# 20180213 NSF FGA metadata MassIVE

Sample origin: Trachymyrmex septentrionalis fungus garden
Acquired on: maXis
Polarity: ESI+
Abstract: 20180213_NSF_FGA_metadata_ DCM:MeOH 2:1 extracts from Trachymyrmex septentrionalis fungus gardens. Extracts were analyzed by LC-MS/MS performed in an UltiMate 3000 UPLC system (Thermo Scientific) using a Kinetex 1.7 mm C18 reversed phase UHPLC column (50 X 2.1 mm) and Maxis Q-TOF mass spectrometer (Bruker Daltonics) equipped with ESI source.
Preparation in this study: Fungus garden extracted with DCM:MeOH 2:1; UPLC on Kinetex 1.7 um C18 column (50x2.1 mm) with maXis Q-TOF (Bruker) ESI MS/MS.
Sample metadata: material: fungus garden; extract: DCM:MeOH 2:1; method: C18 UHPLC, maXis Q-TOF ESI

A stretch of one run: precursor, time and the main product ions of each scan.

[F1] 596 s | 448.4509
    97.1037,8
    110.1057,7
    111.1225,11
    114.0945,15
    125.0974,8
    142.1631,8
    149.1313,15
    150.1367,12
    153.1257,9
    156.1424,8
    167.1451,8
    177.0199,7
    283.2849,8
    286.0824,8
    350.2120,7
    366.3730,20
    367.3851,8
    448.4543,100

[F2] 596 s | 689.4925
    161.1292,6
    164.1450,4
    175.0328,3
    209.1084,4
    266.0944,4
    281.2964,4
    465.2546,10
    577.3687,25
    578.3836,5
    579.3625,8
    580.3607,4
    580.4015,4
    581.3562,4
    669.3921,4
    687.4785,6
    687.5344,4
    687.6311,3
    689.4991,100

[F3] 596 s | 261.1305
    154.9715,14
    156.9869,11
    185.9789,8
    201.1147,6
    228.8915,11
    230.8685,11
    259.1131,10
    261.1333,100

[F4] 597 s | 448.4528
    100.1166,76
    113.0856,60
    123.1141,59
    135.1299,36
    139.9951,61
    165.0781,39
    166.9818,65
    175.1347,40
    209.1852,38
    219.2152,40
    235.1832,49
    238.1955,50
    283.0331,52
    284.3113,85
    286.8719,48
    303.1635,72
    366.3727,100
    398.0425,41

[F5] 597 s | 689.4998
    159.0335,19
    201.1577,19
    206.1590,21
    209.0699,17
    244.0802,22
    460.0333,17
    465.2513,37
    547.4841,34
    577.3658,100
    577.4214,24
    578.3516,28
    578.3906,35
    579.3553,25
    580.3715,22
    669.4238,18
    670.4027,20
    687.4863,36
    687.5510,43

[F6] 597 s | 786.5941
    114.0868,7
    175.1605,8
    184.0740,8
    243.1067,6
    255.1216,7
    333.2165,8
    369.3328,7
    575.4781,7
    674.4482,24
    674.4976,10
    675.4547,10
    675.5038,7
    783.2381,10
    783.5528,7
    784.1287,8
    784.5715,20
    784.6578,7
    786.5903,100

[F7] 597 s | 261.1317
    138.0755,9
    162.1023,7
    167.0724,8
    167.9737,6
    176.0230,9
    184.0843,7
    202.8693,16
    213.8765,10
    220.8877,5
    229.9038,8
    230.8701,8
    253.8957,10
    261.1317,100

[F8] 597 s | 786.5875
    184.0698,5
    192.0013,4
    244.1366,4
    246.1436,4
    264.1345,4
    266.1082,5
    274.2160,5
    562.3282,4
    617.3495,4
    659.6534,4
    672.4507,6
    674.4684,23
    730.5373,4
    748.5582,5
    783.5966,8
    784.5697,23
    785.0499,4
    786.5902,100

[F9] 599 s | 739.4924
    99.0675,3
    165.0948,3
    181.0446,3
    187.1522,3
    188.1448,4
    197.0791,5
    197.1552,3
    297.1420,3
    391.2554,3
    575.4120,4
    646.5266,3
    683.4157,5
    710.4559,3
    735.4566,6
    736.5839,5
    737.4732,4
    737.5745,3
    739.4830,100

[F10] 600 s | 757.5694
    184.0726,4
    187.1495,8
    191.1433,4
    197.0792,4
    271.1151,5
    419.2458,4
    431.2549,13
    432.2340,5
    432.2654,4
    489.3114,4
    515.3699,5
    516.3810,6
    544.3564,4
    645.4531,15
    646.4561,9
    691.5189,4
    755.5725,5
    757.5735,100

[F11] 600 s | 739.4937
    147.1191,8
    197.0810,10
    235.1021,9
    255.2123,8
    261.2518,7
    279.1342,11
    303.8417,9
    327.0820,10
    339.4203,8
    391.2579,20
    392.2622,15
    409.2633,9
    411.2162,8
    521.3997,10
    652.4375,9
    652.5224,9
    737.4936,9
    739.4894,100

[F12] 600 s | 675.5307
    97.1004,7
    119.9597,8
    122.0834,9
    151.0712,7
    165.0904,13
    167.9933,8
    191.1474,9
    259.2484,9
    315.3504,8
    321.2130,9
    333.2337,8
    340.1592,7
    449.7999,7
    551.5209,6
    610.3583,7
    673.4964,10
    673.5369,16
    675.5335,100
